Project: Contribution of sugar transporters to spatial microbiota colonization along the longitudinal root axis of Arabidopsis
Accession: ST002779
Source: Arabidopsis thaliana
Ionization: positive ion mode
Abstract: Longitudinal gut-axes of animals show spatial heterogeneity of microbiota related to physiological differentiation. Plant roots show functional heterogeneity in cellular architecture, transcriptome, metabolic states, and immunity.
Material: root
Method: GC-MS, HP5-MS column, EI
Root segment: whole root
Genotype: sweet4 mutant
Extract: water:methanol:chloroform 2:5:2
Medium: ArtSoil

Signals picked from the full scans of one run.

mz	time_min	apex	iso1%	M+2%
220.1	16.11	7.9e3	-	-
81.0	16.11	2.2e3	-	-
246.0	16.11	1.8e3	-	-
288.1	16.15	2.0e3	-	-
327.1	16.15	1.9e3	-	-
245.1	16.22	2.4e3	-	-
321.1	16.23	9.4e3	31	14
441.2	16.23	5.7e3	42	20
317.1	16.23	1.7e3	-	-
205.1	16.24	1.2e4	-	-
189.0	16.24	6.0e3	-	-
456.2	16.24	4.9e3	44	28
206.1	16.24	4.9e3	-	-
190.1	16.24	4.0e3	-	-
177.0	16.24	3.3e3	-	-
135.0	16.24	2.7e3	-	-
215.0	16.24	2.4e3	-	-
175.0	16.24	1.8e3	-	-
406.1	16.24	1.5e3	-	-
393.2	16.24	9.8e3	41	20
293.1	16.24	7.7e3	29	-
143.0	16.24	5.5e3	18	-
243.1	16.24	4.3e3	28	-
230.1	16.24	3.8e3	-	-
419.2	16.24	3.5e3	43	19
203.1	16.24	3.2e3	-	-
231.1	16.24	3.0e3	-	-
157.0	16.24	2.9e3	-	-
509.2	16.24	2.5e3	22	9
382.1	16.24	2.1e3	-	-
81.0	16.24	1.8e3	-	-
145.0	16.24	1.7e3	-	-
417.1	16.24	1.6e3	-	-
163.0	16.24	1.6e3	-	-
277.1	16.24	1.5e3	-	-
142.0	16.24	1.5e3	-	-
507.3	16.24	7.3e3	44	-
343.1	16.24	4.6e3	36	-
161.0	16.24	3.9e3	-	-
345.1	16.24	1.6e3	-	-
295.1	16.26	3.0e3	32	20
281.0	16.26	1.4e4	30	21
341.0	16.26	5.1e3	33	-
327.0	16.26	2.0e3	35	-
431.1	16.26	1.6e3	-	-
429.1	16.26	4.3e3	46	-
415.1	16.26	2.7e3	-	-
503.1	16.26	2.4e3	-	-
401.0	16.26	2.2e3	32	-
358.1	16.27	7.5e3	28	10
71.1	16.28	1.6e3	-	-
132.0	16.35	3.4e3	-	-
145.0	16.35	2.0e3	-	-
117.0	16.36	6.7e3	-	-
327.2	16.36	5.3e3	26	-
243.1	16.40	1.7e3	-	-
361.2	16.41	4.1e3	31	16
168.9	16.41	1.5e3	-	-
129.0	16.43	3.4e3	-	-
157.0	16.43	2.8e3	-	-
262.0	16.43	2.3e3	-	-
97.0	16.43	2.2e3	-	-
229.1	16.43	2.2e3	-	-
205.1	16.44	1.3e4	23	-
217.1	16.44	9.2e3	-	-
103.0	16.44	7.0e3	-	-
89.0	16.44	2.3e3	-	-
83.0	16.44	2.0e3	-	-
84.0	16.44	1.6e3	-	-
327.3	16.44	1.2e4	30	10
218.0	16.44	2.7e3	-	-
357.0	16.46	1.8e3	25	-
305.1	16.47	1.6e3	-	-
290.1	16.48	4.1e3	-	-
291.1	16.48	1.6e3	-	-
316.1	16.50	8.0e3	31	13
301.0	16.50	2.5e3	32	19
202.0	16.50	2.5e3	-	-
230.1	16.50	1.8e3	-	-
204.0	16.54	2.5e3	-	-
126.0	16.59	6.1e3	-	-
111.1	16.59	2.3e3	-	-
157.1	16.59	8.1e3	13	10
139.1	16.59	3.6e3	18	-
155.1	16.59	3.3e3	-	-
97.0	16.59	3.1e3	-	-
83.0	16.59	2.3e3	-	-
247.1	16.59	1.7e3	21	-
229.1	16.59	2.2e3	-	-
143.0	16.59	1.7e3	-	-
319.1	16.64	7.5e3	33	16
205.1	16.64	4.4e3	-	-
257.2	16.65	2.2e3	28	-
295.1	16.67	2.9e3	31	26
221.1	16.68	6.4e3	22	13
369.1	16.68	1.5e3	-	-
113.0	16.69	1.8e3	-	-
156.0	16.69	1.5e3	-	-
157.1	16.69	1.0e4	14	9
126.0	16.69	7.6e3	-	-
